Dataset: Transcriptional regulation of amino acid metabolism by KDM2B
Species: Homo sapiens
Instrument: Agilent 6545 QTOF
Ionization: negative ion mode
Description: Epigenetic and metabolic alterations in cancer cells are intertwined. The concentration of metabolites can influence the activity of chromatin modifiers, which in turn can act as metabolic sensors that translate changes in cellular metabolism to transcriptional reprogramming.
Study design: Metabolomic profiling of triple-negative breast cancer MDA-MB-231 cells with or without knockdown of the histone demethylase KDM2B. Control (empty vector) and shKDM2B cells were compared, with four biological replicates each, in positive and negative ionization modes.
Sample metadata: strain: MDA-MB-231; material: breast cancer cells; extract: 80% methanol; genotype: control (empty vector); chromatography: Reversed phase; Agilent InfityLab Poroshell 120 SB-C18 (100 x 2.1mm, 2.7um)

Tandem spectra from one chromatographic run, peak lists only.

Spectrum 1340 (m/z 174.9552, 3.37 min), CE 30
mzs = [71.0123, 72.9916, 75.0073, 87.0244, 100.0078, 101.0036, 106.8818, 117.0353, 118.9647, 130.0181, 131.0140, 145.0285, 146.0258, 146.9593]
intensities = [3, 10, 9, 3, 28, 56, 2, 5, 6, 2, 9, 22, 36, 100]

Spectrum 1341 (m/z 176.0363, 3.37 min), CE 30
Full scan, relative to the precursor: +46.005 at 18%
mzs = [75.0074, 78.9574, 100.0077, 101.0036, 113.0008, 131.0154, 132.0338, 133.0291, 145.0284, 146.0258, 146.9593, 158.9246, 174.0091, 176.0347]
intensities = [3, 51, 28, 100, 3, 6, 3, 5, 4, 54, 8, 21, 5, 8]

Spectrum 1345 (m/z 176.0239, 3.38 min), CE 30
mzs = [75.0074, 78.9573, 100.0077, 101.0035, 113.0008, 117.0353, 118.9647, 131.0151, 133.0290, 145.0299, 146.0257, 146.9609, 158.9246, 174.0090]
intensities = [5, 62, 31, 100, 3, 3, 3, 6, 6, 10, 65, 30, 25, 5]

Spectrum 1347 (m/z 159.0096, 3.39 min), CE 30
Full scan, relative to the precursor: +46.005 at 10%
mzs = [63.9571, 71.9616, 72.9916, 97.0644, 100.0077, 101.0037, 102.9878, 103.9874, 115.0190, 130.0026, 130.9824, 131.9834, 149.9355, 159.0102]
intensities = [1, 2, 2, 3, 7, 22, 1, 1, 3, 1, 7, 1, 1, 100]

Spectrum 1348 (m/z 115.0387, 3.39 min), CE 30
mzs = [72.9502, 94.2127, 98.0238]
intensities = [82, 100, 98]

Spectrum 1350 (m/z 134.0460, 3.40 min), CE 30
mzs = [52.2465, 71.4416, 76.4069, 82.1763, 90.8490, 107.0350, 134.0466]
intensities = [6, 8, 6, 6, 6, 7, 100]

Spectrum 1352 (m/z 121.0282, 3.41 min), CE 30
mzs = [62.7142, 69.7378, 100.2206, 106.8608, 121.0281]
intensities = [4, 25, 4, 4, 100]

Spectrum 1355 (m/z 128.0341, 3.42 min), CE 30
mzs = [52.0515, 54.5953, 55.3925, 65.0932, 71.5494, 99.1641, 125.3564, 128.0344]
intensities = [21, 22, 24, 23, 48, 23, 22, 100]

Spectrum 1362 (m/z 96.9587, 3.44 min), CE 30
mzs = [78.9574, 79.9556, 96.9584]
intensities = [100, 5, 81]

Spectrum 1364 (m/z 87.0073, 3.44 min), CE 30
mzs = [53.0011, 69.7091, 72.6498, 78.5860, 79.3682, 87.0073]
intensities = [15, 100, 13, 13, 14, 87]

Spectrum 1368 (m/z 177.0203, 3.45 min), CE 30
mzs = [78.9574, 92.9947, 100.0078, 101.0036, 113.0008, 131.0139, 133.0309, 141.8671, 146.0258, 158.9245, 174.0090, 175.0040]
intensities = [60, 3, 12, 100, 2, 6, 6, 6, 29, 22, 3, 18]

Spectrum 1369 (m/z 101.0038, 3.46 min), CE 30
mzs = [101.0035]
intensities = [100]

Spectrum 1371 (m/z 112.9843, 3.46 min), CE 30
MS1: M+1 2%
mzs = [68.9942, 71.3472, 112.9837]
intensities = [100, 4, 6]

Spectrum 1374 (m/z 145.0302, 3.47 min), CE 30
mzs = [62.9419, 87.0244, 101.0031, 145.0300]
intensities = [7, 17, 27, 100]

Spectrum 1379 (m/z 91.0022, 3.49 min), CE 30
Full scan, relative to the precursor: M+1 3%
mzs = [50.1544, 53.5696, 56.2085, 65.5197, 67.0991, 71.6736]
intensities = [57, 55, 65, 67, 69, 100]

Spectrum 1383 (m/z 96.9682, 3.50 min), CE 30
mzs = [78.9574, 79.9555]
intensities = [100, 4]

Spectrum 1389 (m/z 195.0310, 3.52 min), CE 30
mzs = [89.0033, 130.9911, 160.8403, 193.0155]
intensities = [5, 4, 100, 2]

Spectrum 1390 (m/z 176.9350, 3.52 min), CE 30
mzs = [78.9574, 92.9938, 100.0076, 101.0036, 113.0008, 131.0137, 133.0297, 141.8674, 146.0258, 158.9249, 174.0090, 175.0038, 176.9346]
intensities = [53, 2, 15, 100, 2, 6, 6, 9, 33, 18, 3, 19, 25]

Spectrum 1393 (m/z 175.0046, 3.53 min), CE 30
mzs = [72.9916, 75.0074, 87.0244, 100.0078, 101.0036, 117.0353, 118.9647, 130.0181, 131.0153, 145.0284, 146.0258, 146.9594]
intensities = [7, 7, 2, 32, 56, 4, 6, 2, 8, 21, 47, 100]

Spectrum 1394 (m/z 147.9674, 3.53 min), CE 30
mzs = [52.4542, 64.9858, 73.3889, 77.9640, 79.1547, 119.3942, 124.5351, 147.9683]
intensities = [8, 8, 9, 43, 10, 8, 9, 100]

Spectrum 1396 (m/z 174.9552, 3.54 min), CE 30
mzs = [72.9918, 75.0074, 100.0078, 101.0037, 113.0589, 117.0353, 118.9647, 131.0151, 145.0285, 146.0260, 146.9593]
intensities = [9, 9, 23, 52, 3, 5, 8, 7, 19, 32, 100]

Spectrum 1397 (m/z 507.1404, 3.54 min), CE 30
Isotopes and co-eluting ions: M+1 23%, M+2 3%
mzs = [78.9573, 128.0344, 143.0443, 146.0444, 158.9246, 160.0059, 176.9344, 181.0615, 272.9578, 308.0896, 408.0091, 409.0160, 426.0237, 489.1335]
intensities = [14, 34, 14, 15, 100, 37, 15, 10, 9, 7, 15, 15, 6, 6]

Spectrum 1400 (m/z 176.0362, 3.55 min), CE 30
mzs = [78.9573, 92.9947, 100.0076, 101.0035, 113.0008, 131.0149, 133.0307, 145.0301, 146.0257, 146.9609, 158.9245, 174.0084, 176.0348]
intensities = [49, 3, 29, 100, 3, 7, 6, 4, 55, 9, 20, 7, 9]

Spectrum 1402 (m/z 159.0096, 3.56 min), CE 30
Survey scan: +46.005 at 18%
mzs = [78.9580, 97.0644, 100.0070, 101.0035, 114.9874, 130.9822, 159.0102]
intensities = [1, 2, 8, 22, 2, 8, 100]

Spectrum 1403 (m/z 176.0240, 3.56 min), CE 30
mzs = [70.0532, 75.0074, 78.9574, 100.0077, 101.0036, 117.0353, 118.9647, 131.0154, 133.0294, 145.0298, 146.0257, 146.9608, 158.9246, 174.0085]
intensities = [6, 4, 50, 28, 100, 4, 4, 8, 3, 8, 56, 27, 17, 6]

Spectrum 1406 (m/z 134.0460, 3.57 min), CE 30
mzs = [50.8018, 61.8083, 71.8234, 78.7038, 87.5924, 107.0350, 112.5260, 134.0467]
intensities = [5, 5, 8, 6, 6, 16, 6, 100]

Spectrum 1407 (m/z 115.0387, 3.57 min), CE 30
mzs = [72.0445, 84.3995, 88.4279, 98.0238, 115.0389]
intensities = [65, 62, 58, 94, 100]

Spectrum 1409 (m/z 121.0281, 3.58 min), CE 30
mzs = [53.0802, 111.8430, 114.9044, 121.0281]
intensities = [4, 4, 4, 100]

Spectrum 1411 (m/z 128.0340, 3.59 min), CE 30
mzs = [53.6538, 61.4057, 69.7393, 128.0344]
intensities = [15, 13, 100, 51]

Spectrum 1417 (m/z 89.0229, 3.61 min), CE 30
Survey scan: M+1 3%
mzs = [61.9237, 71.0123, 87.0075, 89.0233]
intensities = [1, 3, 2, 100]
